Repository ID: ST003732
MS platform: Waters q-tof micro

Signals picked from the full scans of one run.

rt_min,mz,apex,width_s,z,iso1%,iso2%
0.53,239.107,3.8e4,2,1,10,-
0.57,104.107,3.2e4,2,1,7,-
0.57,246.170,1.9e4,3,1,17,2
0.57,153.139,1.5e4,2,1,11,-
0.58,123.056,3.9e4,2,1,7,-
0.60,114.092,2.5e4,2,1,8,-
0.62,485.359,1.3e4,3,1,28,5
0.64,171.150,1.3e4,2,1,12,-
0.70,384.773,2.7e4,3,2,48,-
0.79,304.301,2.2e4,3,1,23,-
0.86,670.326,1.3e4,3,1,41,-
0.90,149.024,1.8e4,4,1,13,2
1.04,326.379,1.4e4,3,1,22,3
1.04,242.284,1.8e4,3,1,19,-
1.12,400.342,3.2e4,3,1,26,-
1.15,426.358,2.3e4,4,-,-,-
1.18,496.339,3.1e4,3,1,30,5
1.22,522.355,1.7e4,4,1,28,5
1.22,637.305,1.2e5,3,1,36,8
1.22,682.363,5.7e4,3,1,37,9
1.22,654.332,4.7e4,3,1,37,8
1.22,675.262,2.6e4,5,1,38,15
1.22,695.361,2.0e4,4,1,51,15
1.22,659.288,1.8e4,4,1,36,11
1.36,270.316,1.5e4,3,1,21,-
1.41,1125.831,1.9e4,2,1,67,21
1.41,563.418,1.3e6,2,1,29,5
1.41,184.074,1.3e5,3,1,7,1
1.41,1147.812,3.7e4,3,1,68,22
1.42,585.400,1.1e5,5,1,33,-
1.43,601.374,3.2e4,6,-,-,-
1.56,524.371,2.3e4,3,1,34,7
1.61,228.196,1.7e4,3,1,17,-
1.61,424.283,1.3e4,5,-,-,-
1.61,408.308,1.3e4,3,1,28,-
1.72,228.196,1.3e4,3,1,14,-
1.80,538.387,2.3e4,3,1,33,6
2.21,149.024,7.6e4,3,1,10,1
2.21,413.267,4.7e4,4,1,28,4
2.21,429.241,3.7e4,4,1,26,12
2.21,391.285,2.8e4,3,1,27,-
2.25,401.342,1.7e4,3,1,32,5
2.45,955.569,1.8e4,3,1,65,27
2.70,321.316,2.3e4,3,1,27,2
2.70,338.343,2.4e5,3,1,24,3
2.70,675.677,3.7e4,2,1,47,12
2.70,360.325,1.8e4,3,1,25,3
2.98,750.565,3.1e4,3,1,45,12
3.00,748.550,1.5e4,3,1,39,-
3.04,776.581,4.1e4,3,1,48,15
3.22,792.575,1.4e4,2,1,44,13
3.26,636.497,2.8e4,3,1,43,7
3.28,680.522,1.5e4,3,1,38,10
3.35,750.564,4.3e4,3,1,44,13
3.39,778.539,3.1e4,3,1,48,-
3.40,854.570,4.9e4,3,1,56,17
3.42,880.585,2.2e4,3,1,61,18
3.43,728.522,3.0e4,5,1,49,15
3.43,826.536,1.4e4,3,1,57,22
3.44,804.553,8.7e4,5,1,51,-
3.52,675.542,4.5e4,3,1,42,11
3.53,678.506,2.1e5,3,1,39,9
3.53,700.487,2.3e4,3,1,41,-
3.57,852.552,1.4e4,5,1,53,-
3.58,830.568,9.6e4,5,1,53,16
3.58,754.537,1.0e5,3,1,47,13
3.58,726.504,4.1e4,3,1,45,-
3.58,742.478,1.3e4,3,1,46,18
3.59,704.521,5.2e5,3,1,41,10
3.59,701.558,2.1e5,3,1,44,11
3.59,599.503,6.0e4,3,1,43,10
3.59,859.533,2.5e4,3,1,50,17
3.59,723.540,2.4e4,3,1,44,11
3.60,856.584,7.6e4,2,1,56,16
3.60,575.503,3.2e4,4,-,-,-
3.61,625.518,2.0e5,4,1,44,11
3.61,885.548,9.5e4,4,1,51,16
3.61,902.575,5.4e4,4,1,52,21
3.61,576.507,1.4e4,5,1,23,-
3.62,882.599,1.7e4,2,1,60,17
3.62,907.531,1.4e4,4,1,50,-
3.62,781.556,1.3e5,3,-,-,-
3.63,730.538,7.3e5,2,1,40,11
3.63,752.520,6.0e4,8,-,-,-
3.65,753.523,2.3e4,9,-,-,-
3.65,768.495,1.8e4,8,-,-,-
3.69,704.522,2.3e5,4,-,-,-
3.70,792.554,2.0e4,3,1,47,18
3.73,601.519,1.8e4,4,1,48,9
3.73,806.569,2.8e5,6,1,50,14
3.73,828.552,2.3e4,8,1,53,-
3.74,818.567,2.4e4,4,1,50,15
3.74,832.585,5.8e4,4,1,55,18
3.75,756.554,5.6e5,4,1,45,12
3.75,794.510,1.5e4,9,1,51,-
3.75,778.537,4.2e4,10,1,51,-
3.76,701.559,2.6e4,3,1,48,-
3.77,802.537,2.6e4,3,1,51,16
3.77,790.573,1.2e4,5,1,52,14
3.77,738.509,1.2e4,3,1,50,-
